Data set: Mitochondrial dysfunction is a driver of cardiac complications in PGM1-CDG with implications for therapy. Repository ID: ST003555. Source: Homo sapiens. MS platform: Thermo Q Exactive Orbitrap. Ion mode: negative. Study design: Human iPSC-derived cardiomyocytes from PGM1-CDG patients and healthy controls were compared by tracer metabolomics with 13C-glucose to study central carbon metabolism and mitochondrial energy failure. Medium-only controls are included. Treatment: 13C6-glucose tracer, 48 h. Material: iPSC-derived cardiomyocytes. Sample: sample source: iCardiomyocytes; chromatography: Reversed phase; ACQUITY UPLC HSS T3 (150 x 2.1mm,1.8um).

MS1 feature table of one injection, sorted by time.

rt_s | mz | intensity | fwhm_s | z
1036 | 130.944 | 1.3e7 | 35 | -
1036 | 141.017 | 1.1e7 | 4 | -
1038 | 145.087 | 9.1e6 | 4 | -
1038 | 133.014 | 4.4e6 | 4 | -
1039 | 211.059 | 4.8e5 | 23 | -
1039 | 203.002 | 4.6e5 | 17 | -
1041 | 119.035 | 4.9e6 | 2 | -
1041 | 100.934 | 6.1e6 | 6 | -
1041 | 133.014 | 4.6e6 | 9 | -
1041 | 115.040 | 3.4e6 | 46 | -
1042 | 143.108 | 2.8e6 | 20 | 1
1042 | 99.926 | 2.1e6 | 8 | -
1044 | 100.934 | 5.5e6 | 4 | -
1045 | 141.017 | 1.0e7 | 4 | -
1047 | 119.035 | 4.9e6 | 6 | -
1048 | 116.921 | 3.3e6 | 4 | -
1049 | 141.017 | 1.0e7 | 2 | -
1050 | 133.014 | 4.5e6 | 4 | -
1051 | 145.087 | 1.3e7 | 15 | 1
1051 | 100.934 | 5.7e6 | 12 | -
1054 | 144.067 | 3.2e6 | 30 | -
1055 | 165.019 | 1.3e6 | 23 | -
1056 | 289.067 | 6.4e5 | 19 | 1
1058 | 119.035 | 4.6e6 | 9 | -
1058 | 286.129 | 1.4e6 | 47 | 1
1059 | 481.977 | 4.4e5 | 26 | -
1060 | 141.017 | 9.7e6 | 5 | -
1060 | 133.014 | 4.8e6 | 11 | -
1060 | 170.082 | 6.4e6 | 19 | -
1060 | 132.923 | 3.9e6 | 103 | -
1060 | 116.921 | 3.3e6 | 14 | -
1061 | 141.017 | 1.0e7 | 8 | -
1061 | 193.026 | 1.7e6 | 3 | -
1062 | 325.065 | 1.6e6 | 21 | -
1062 | 129.056 | 1.3e7 | 4 | -
1062 | 307.096 | 1.1e6 | 18 | -
1062 | 308.100 | 4.9e5 | 19 | -
1063 | 303.083 | 1.3e7 | 18 | 1
1063 | 191.020 | 3.4e6 | 29 | -
1063 | 285.072 | 1.6e6 | 18 | 1
1063 | 306.093 | 1.4e6 | 18 | -
1063 | 327.071 | 5.0e5 | 19 | 1
1063 | 403.008 | 1.4e6 | 13 | 1
1067 | 133.014 | 4.7e6 | 6 | -
1067 | 119.035 | 5.4e6 | 13 | -
1069 | 167.035 | 4.7e6 | 12 | -
1069 | 141.017 | 1.0e7 | 4 | -
1071 | 482.961 | 6.7e5 | 29 | -
1072 | 141.017 | 1.2e7 | 7 | -
1072 | 133.014 | 5.6e6 | 4 | -
1072 | 193.026 | 1.7e6 | 5 | -
1072 | 139.040 | 4.9e5 | 22 | -
1073 | 167.035 | 9.4e6 | 4 | 1
1074 | 116.921 | 3.4e6 | 14 | -
1074 | 157.051 | 3.0e6 | 27 | 1
1074 | 113.061 | 8.9e5 | 30 | -
1077 | 119.035 | 5.6e6 | 6 | -
1077 | 171.086 | 8.1e5 | 35 | -
1078 | 487.978 | 6.7e5 | 33 | -
1079 | 141.017 | 1.2e7 | 2 | -
1080 | 141.017 | 1.3e7 | 2 | -
1082 | 130.944 | 1.3e7 | 33 | -
1082 | 170.082 | 9.1e6 | 23 | -
1082 | 133.014 | 5.0e6 | 4 | -
1082 | 116.921 | 3.6e6 | 6 | -
1084 | 212.075 | 1.3e7 | 5 | -
1084 | 211.059 | 5.8e5 | 22 | -
1084 | 116.929 | 1.6e7 | 4 | -
1087 | 133.014 | 4.7e6 | 4 | -
1087 | 116.921 | 3.1e6 | 7 | -
1087 | 175.098 | 4.7e6 | 25 | -
1087 | 128.108 | 6.0e5 | 33 | -
1089 | 119.035 | 5.0e6 | 2 | -
1090 | 159.066 | 1.6e6 | 39 | 1
1090 | 142.124 | 1.6e6 | 174 | 1
1090 | 274.166 | 1.5e6 | 47 | -
1093 | 303.192 | 4.9e5 | 47 | 1
1094 | 141.017 | 1.4e7 | 6 | -
1094 | 212.075 | 1.3e7 | 8 | -
1094 | 116.921 | 3.1e6 | 19 | -
1098 | 116.929 | 1.3e7 | 4 | -
1100 | 141.017 | 1.6e7 | 5 | -
1100 | 511.006 | 3.7e6 | 27 | 1
1100 | 527.971 | 4.7e5 | 32 | -
1100 | 116.929 | 1.5e7 | 4 | -
1101 | 200.859 | 4.7e5 | 32 | -
1102 | 133.014 | 4.7e6 | 5 | -
1102 | 505.989 | 3.1e6 | 28 | -
1102 | 532.988 | 5.3e5 | 31 | -
1105 | 193.026 | 1.2e6 | 18 | -
1105 | 154.124 | 4.5e5 | 53 | -
1106 | 133.014 | 4.3e6 | 4 | -
1110 | 119.035 | 4.6e6 | 5 | -
1111 | 116.929 | 1.5e7 | 11 | -
1111 | 130.944 | 1.2e7 | 21 | -
1111 | 133.014 | 4.4e6 | 5 | -
1111 | 137.024 | 7.2e5 | 25 | -
1112 | 141.017 | 1.6e7 | 4 | -
1112 | 116.928 | 1.4e7 | 4 | -
1114 | 212.075 | 1.2e7 | 3 | -
1115 | 116.929 | 1.6e7 | 8 | -
1117 | 240.124 | 7.8e5 | 25 | 1
1118 | 119.035 | 4.9e6 | 9 | -
1118 | 133.014 | 4.5e6 | 12 | -
1119 | 171.066 | 3.2e6 | 22 | 1
1119 | 99.045 | 1.1e6 | 75 | -
1121 | 212.075 | 1.3e7 | 9 | -
1125 | 116.929 | 1.6e7 | 3 | -
1125 | 133.014 | 4.8e6 | 8 | -
1125 | 116.921 | 3.4e6 | 30 | -
1127 | 212.075 | 1.3e7 | 16 | -
1127 | 143.071 | 1.6e6 | 44 | -
1127 | 195.150 | 5.0e5 | 40 | -
1128 | 230.140 | 8.0e5 | 29 | 1
1135 | 133.014 | 4.3e6 | 8 | -
1137 | 240.124 | 4.7e5 | 5 | -
1138 | 186.114 | 4.3e6 | 36 | -
1138 | 103.040 | 4.6e6 | 102 | -
1139 | 130.944 | 1.4e7 | 21 | -
1140 | 133.014 | 4.1e6 | 9 | -
1141 | 210.150 | 3.3e6 | 23 | 1
1141 | 240.124 | 4.4e5 | 2 | -
1142 | 302.051 | 2.1e6 | 23 | -
1142 | 304.058 | 8.2e5 | 23 | -
1142 | 355.259 | 9.9e5 | 27 | -
1142 | 371.291 | 5.4e5 | 26 | 1
1142 | 327.085 | 5.3e5 | 23 | -
1143 | 357.275 | 9.6e5 | 27 | 1
1143 | 344.243 | 4.5e5 | 27 | -
1143 | 297.254 | 4.4e5 | 27 | -
1144 | 113.022 | 1.3e6 | 65 | -
1144 | 185.082 | 1.1e6 | 31 | -
1144 | 284.223 | 8.5e5 | 28 | -
1144 | 401.338 | 7.5e5 | 26 | -
1144 | 99.006 | 5.5e5 | 59 | -
1144 | 328.249 | 5.2e5 | 27 | 1
1144 | 385.306 | 4.4e5 | 29 | -
1144 | 282.207 | 4.8e5 | 28 | -
1146 | 116.921 | 4.1e6 | 8 | -
1146 | 181.010 | 7.7e5 | 34 | -
1148 | 143.021 | 4.6e5 | 51 | -
1148 | 159.103 | 6.1e6 | 29 | -
1148 | 103.040 | 5.9e6 | 16 | -
1148 | 218.140 | 5.5e6 | 89 | -
1148 | 116.921 | 4.9e6 | 8 | -
1148 | 117.929 | 2.9e6 | 119 | -
1149 | 212.075 | 1.2e7 | 8 | -
1149 | 223.020 | 5.9e6 | 14 | 1
1149 | 101.024 | 4.7e6 | 16 | -
1149 | 127.001 | 3.8e6 | 15 | -
1149 | 295.202 | 8.2e5 | 23 | -
1149 | 263.012 | 5.9e5 | 34 | -
1149 | 289.101 | 4.8e5 | 18 | -
1152 | 141.092 | 5.0e6 | 40 | -
1152 | 87.009 | 7.0e6 | 118 | -
1152 | 132.924 | 5.3e6 | 16 | -
1152 | 115.040 | 5.0e6 | 69 | -
1153 | 201.026 | 7.9e6 | 9 | -
1153 | 142.020 | 2.3e6 | 90 | -
1154 | 119.035 | 5.4e6 | 16 | -
1154 | 158.119 | 4.7e6 | 60 | -
1155 | 322.068 | 5.6e6 | 23 | 1
1155 | 342.043 | 2.2e6 | 21 | 1
1155 | 141.015 | 1.5e6 | 2 | -
1155 | 115.920 | 1.4e6 | 2 | -
1155 | 147.030 | 1.2e6 | 12 | -
1155 | 130.943 | 4.8e5 | 3 | -
1156 | 324.075 | 2.4e6 | 23 | -
1156 | 344.050 | 9.2e5 | 21 | -
1157 | 320.062 | 1.3e7 | 23 | 1
1157 | 325.078 | 1.4e6 | 23 | -
1157 | 326.082 | 8.7e5 | 23 | -
1159 | 345.275 | 5.7e5 | 28 | -
1160 | 100.934 | 9.7e6 | 104 | -
1161 | 368.153 | 2.3e6 | 26 | 1
1161 | 99.926 | 3.3e6 | 144 | -
1162 | 113.926 | 2.3e6 | 213 | -
1164 | 201.025 | 1.4e7 | 24 | 1
1164 | 132.924 | 6.1e6 | 32 | -
1164 | 116.921 | 5.6e6 | 12 | 1
1164 | 283.028 | 4.6e6 | 21 | 1
1164 | 202.026 | 1.9e6 | 25 | 1
1164 | 114.934 | 1.5e6 | 128 | -
1164 | 185.043 | 1.3e6 | 80 | -
1164 | 101.934 | 1.3e6 | 135 | -
1164 | 169.048 | 1.2e6 | 96 | -
1164 | 187.010 | 1.1e6 | 25 | 1
1165 | 156.991 | 1.2e6 | 62 | -
1165 | 365.031 | 1.0e6 | 15 | -
1165 | 229.057 | 5.7e5 | 23 | -
1166 | 299.006 | 1.9e6 | 30 | -
1166 | 305.022 | 1.6e6 | 37 | 1
1166 | 236.992 | 6.8e5 | 23 | -
1166 | 217.003 | 9.2e6 | 37 | -
1166 | 223.020 | 5.6e6 | 39 | -
1166 | 127.001 | 4.0e6 | 68 | -
1166 | 317.976 | 1.5e6 | 45 | -
1166 | 209.004 | 6.6e5 | 46 | -
1166 | 269.013 | 6.3e5 | 18 | -
1166 | 257.150 | 6.1e5 | 26 | -
1166 | 285.026 | 5.8e5 | 24 | -
1167 | 169.012 | 1.5e6 | 81 | -
1167 | 381.009 | 5.8e5 | 20 | -
1168 | 316.978 | 1.2e6 | 41 | -
1168 | 202.987 | 7.0e5 | 30 | -
1168 | 183.027 | 5.7e5 | 76 | -
1169 | 352.157 | 1.6e6 | 86 | -
1171 | 189.008 | 1.1e6 | 32 | -
1171 | 208.950 | 8.1e5 | 68 | -
1171 | 118.927 | 7.9e5 | 120 | -
1171 | 218.006 | 6.5e5 | 31 | -
1171 | 197.043 | 5.3e5 | 81 | -
1171 | 318.973 | 4.5e5 | 41 | -
1171 | 100.934 | 8.9e6 | 3 | -
1171 | 244.155 | 2.4e6 | 31 | -
1172 | 99.082 | 1.4e6 | 32 | -
1172 | 117.919 | 1.4e6 | 142 | -
1172 | 212.093 | 6.4e5 | 137 | -
1172 | 117.929 | 3.1e6 | 34 | -
1172 | 131.944 | 2.3e6 | 285 | -
1172 | 171.066 | 1.7e6 | 38 | -
1173 | 119.035 | 5.7e6 | 34 | -
1173 | 260.186 | 7.0e5 | 56 | -
1174 | 147.030 | 8.4e5 | 4 | -
1175 | 235.973 | 4.3e6 | 81 | 1
1176 | 238.969 | 4.8e5 | 72 | -
1179 | 121.030 | 3.1e6 | 423 | -
1179 | 238.108 | 1.7e6 | 22 | 1
1179 | 236.971 | 3.0e6 | 82 | -
1179 | 221.139 | 1.2e6 | 65 | -
1179 | 147.030 | 9.2e5 | 5 | -
1179 | 235.979 | 5.1e5 | 68 | -
1180 | 141.092 | 1.1e7 | 25 | -
1180 | 163.040 | 1.2e6 | 30 | -
1183 | 141.092 | 1.2e7 | 2 | -
1185 | 234.976 | 8.0e6 | 82 | -
1185 | 590.064 | 6.4e5 | 15 | 1
1186 | 203.129 | 1.6e6 | 75 | 1
1186 | 585.048 | 6.8e5 | 14 | 1
1186 | 584.044 | 4.7e5 | 9 | -
1187 | 157.087 | 1.0e7 | 32 | 1
1187 | 116.921 | 5.3e6 | 22 | -
1187 | 239.090 | 9.6e5 | 24 | -
1187 | 133.924 | 7.1e5 | 118 | -
1188 | 147.030 | 1.1e6 | 6 | -
1188 | 199.098 | 6.3e5 | 28 | -
1189 | 239.140 | 5.0e5 | 26 | -
1190 | 147.030 | 1.2e6 | 6 | -
1193 | 187.098 | 4.0e6 | 28 | 1
1193 | 145.062 | 5.9e5 | 99 | -
1195 | 258.171 | 4.8e5 | 34 | -
1196 | 272.186 | 7.2e5 | 43 | 1
1198 | 212.166 | 4.6e5 | 70 | -
1199 | 100.934 | 8.8e6 | 12 | -
1199 | 116.921 | 4.8e6 | 40 | -
1199 | 198.114 | 1.4e6 | 39 | -
1199 | 254.103 | 4.7e5 | 28 | -
1200 | 147.030 | 1.3e6 | 6 | -
1200 | 200.166 | 6.2e5 | 101 | -
1202 | 113.097 | 1.3e7 | 12 | -
1204 | 113.097 | 1.4e7 | 14 | 1
1204 | 195.100 | 1.9e6 | 21 | 1
1205 | 147.030 | 1.3e6 | 7 | -
1207 | 209.067 | 1.6e6 | 72 | -
1207 | 302.197 | 4.8e5 | 46 | -
1207 | 228.160 | 2.6e6 | 121 | -
1207 | 157.106 | 5.2e5 | 57 | -
1207 | 270.091 | 4.9e5 | 122 | -
1209 | 158.119 | 5.9e6 | 78 | -
1209 | 286.238 | 2.1e6 | 43 | -
1210 | 114.092 | 1.0e6 | 128 | -
1211 | 274.166 | 2.4e6 | 37 | 1
1211 | 222.150 | 9.9e5 | 43 | 1
1211 | 186.114 | 4.0e6 | 22 | 1
1211 | 159.122 | 5.6e5 | 109 | -
1211 | 185.130 | 5.4e5 | 33 | -
1212 | 135.045 | 5.8e5 | 24 | -
1212 | 147.030 | 1.4e6 | 6 | -
1213 | 270.087 | 5.5e5 | 136 | -
1214 | 184.098 | 1.6e6 | 38 | -
1214 | 270.207 | 5.9e5 | 67 | -
1215 | 125.097 | 1.5e6 | 35 | 1
1215 | 115.040 | 6.1e6 | 225 | -
1215 | 103.040 | 6.1e6 | 78 | -
1215 | 119.035 | 6.0e6 | 44 | -
1215 | 270.134 | 5.7e5 | 41 | -
1216 | 169.087 | 2.4e6 | 38 | 1
1217 | 171.103 | 5.2e6 | 27 | 1
1217 | 147.030 | 1.5e6 | 3 | -
1217 | 144.103 | 1.0e6 | 68 | -
1217 | 200.129 | 3.6e6 | 25 | -
1218 | 212.075 | 1.3e7 | 65 | -
1218 | 337.285 | 6.2e5 | 30 | -
1219 | 487.978 | 2.0e6 | 32 | 1
1220 | 202.108 | 2.6e6 | 133 | -
1220 | 214.108 | 1.9e6 | 38 | -
1220 | 482.961 | 1.8e6 | 35 | -
1221 | 212.075 | 1.2e7 | 5 | -
1221 | 147.030 | 1.8e6 | 4 | -
1221 | 173.130 | 4.4e5 | 140 | -
1222 | 240.124 | 8.5e5 | 79 | -
1225 | 145.014 | 2.9e6 | 81 | -
1225 | 182.119 | 1.1e6 | 64 | -
1225 | 214.181 | 2.7e6 | 113 | -
1225 | 147.030 | 1.6e6 | 4 | -
1227 | 168.067 | 7.8e5 | 68 | -
1228 | 142.095 | 1.9e6 | 72 | -
1229 | 256.228 | 1.7e6 | 23 | -
1229 | 298.238 | 5.7e5 | 21 | -
1229 | 147.030 | 1.5e6 | 3 | -
1229 | 267.962 | 6.0e5 | 21 | -
1232 | 159.103 | 1.2e7 | 59 | -
1232 | 87.009 | 8.0e6 | 117 | -
1232 | 218.140 | 6.1e6 | 78 | -
1232 | 101.024 | 5.7e6 | 78 | -
1232 | 132.923 | 4.7e6 | 4 | -
1232 | 133.014 | 3.3e6 | 42 | -
1232 | 250.108 | 5.7e5 | 28 | -
1232 | 200.093 | 5.0e5 | 113 | -
1233 | 147.030 | 1.8e6 | 11 | -
1233 | 212.075 | 1.3e7 | 3 | -
1233 | 224.129 | 2.0e6 | 59 | -
1235 | 159.103 | 1.5e7 | 3 | -
1237 | 290.197 | 4.5e5 | 30 | -
1239 | 103.040 | 6.0e6 | 223 | -
1239 | 101.024 | 5.4e6 | 39 | -
1239 | 116.929 | 1.6e7 | 3 | -
1240 | 96.960 | 8.4e5 | 76 | -
1240 | 119.035 | 5.2e6 | 35 | -
1243 | 130.944 | 1.4e7 | 14 | -
1243 | 399.322 | 1.5e6 | 44 | 1
1244 | 116.929 | 1.5e7 | 6 | -
1245 | 212.075 | 1.3e7 | 12 | -
1246 | 147.030 | 1.7e6 | 4 | 1
1246 | 241.106 | 1.3e6 | 27 | 1
1246 | 133.014 | 3.9e6 | 23 | -
1246 | 193.026 | 8.5e5 | 23 | -
1247 | 191.020 | 2.3e6 | 26 | 1
1247 | 175.061 | 6.5e5 | 108 | -
1248 | 505.989 | 1.4e7 | 20 | 1
1248 | 510.002 | 1.5e6 | 19 | -
1248 | 159.099 | 9.3e5 | 6 | -
1248 | 508.999 | 7.4e5 | 19 | -
1248 | 141.017 | 1.3e7 | 3 | -
1248 | 116.929 | 1.1e7 | 2 | -
1248 | 532.987 | 1.1e6 | 32 | -
1249 | 527.971 | 9.6e5 | 34 | -
1249 | 369.176 | 4.7e5 | 31 | -
1251 | 141.017 | 1.4e7 | 5 | -
1252 | 499.412 | 5.4e5 | 19 | 1
1253 | 244.939 | 5.6e5 | 23 | -
1254 | 141.092 | 1.3e7 | 6 | -
1254 | 319.212 | 2.0e6 | 14 | 1
1255 | 141.017 | 1.3e7 | 2 | -
1257 | 147.030 | 1.3e6 | 11 | -
1257 | 130.944 | 9.8e6 | 6 | -
1257 | 133.014 | 3.4e6 | 13 | -
1258 | 141.017 | 1.3e7 | 2 | -
1258 | 242.140 | 2.2e6 | 20 | 1
1258 | 200.859 | 5.6e5 | 30 | -
1259 | 159.107 | 7.1e5 | 9 | -
1259 | 143.127 | 6.4e5 | 16 | -
1261 | 212.075 | 1.4e7 | 6 | -
1262 | 142.124 | 7.6e6 | 14 | -
1262 | 464.105 | 1.2e6 | 71 | -
1262 | 186.114 | 4.7e6 | 26 | 1
1269 | 184.098 | 4.6e6 | 17 | 1
1269 | 256.119 | 5.8e5 | 74 | 1
1269 | 99.009 | 4.6e5 | 5 | -
1271 | 212.075 | 1.3e7 | 5 | -
1276 | 99.009 | 4.4e5 | 8 | -
1277 | 141.017 | 1.4e7 | 4 | -
1277 | 130.944 | 1.1e7 | 16 | -
1280 | 212.075 | 1.4e7 | 4 | -
1282 | 119.035 | 5.2e6 | 190 | -
1282 | 286.238 | 3.4e6 | 30 | 1
1284 | 157.087 | 1.2e7 | 6 | -
1284 | 128.108 | 8.4e5 | 16 | -
1287 | 143.071 | 2.7e6 | 20 | 1
1287 | 94.030 | 2.3e6 | 422 | -
1287 | 212.165 | 1.6e6 | 27 | 1
1287 | 147.020 | 8.3e5 | 564 | -
1287 | 99.009 | 5.9e5 | 4 | -
1288 | 113.097 | 4.1e6 | 20 | 1
1289 | 326.196 | 6.7e5 | 25 | 1
1289 | 212.075 | 1.5e7 | 40 | -
1289 | 239.090 | 5.7e5 | 18 | -
1290 | 156.991 | 7.5e5 | 2 | -
1292 | 207.012 | 1.2e6 | 12 | -
1294 | 244.155 | 1.4e7 | 16 | 1
1294 | 201.113 | 7.3e5 | 19 | -
1296 | 130.087 | 5.4e5 | 97 | -
1297 | 116.929 | 9.0e6 | 2 | -
1297 | 214.108 | 1.1e6 | 37 | 1
1300 | 211.153 | 1.7e6 | 24 | 1
1302 | 210.150 | 1.3e7 | 24 | -
1303 | 252.124 | 5.0e5 | 33 | -
1306 | 173.082 | 4.7e6 | 18 | 1
1306 | 286.166 | 2.0e6 | 23 | -
1306 | 216.124 | 1.8e6 | 15 | 1
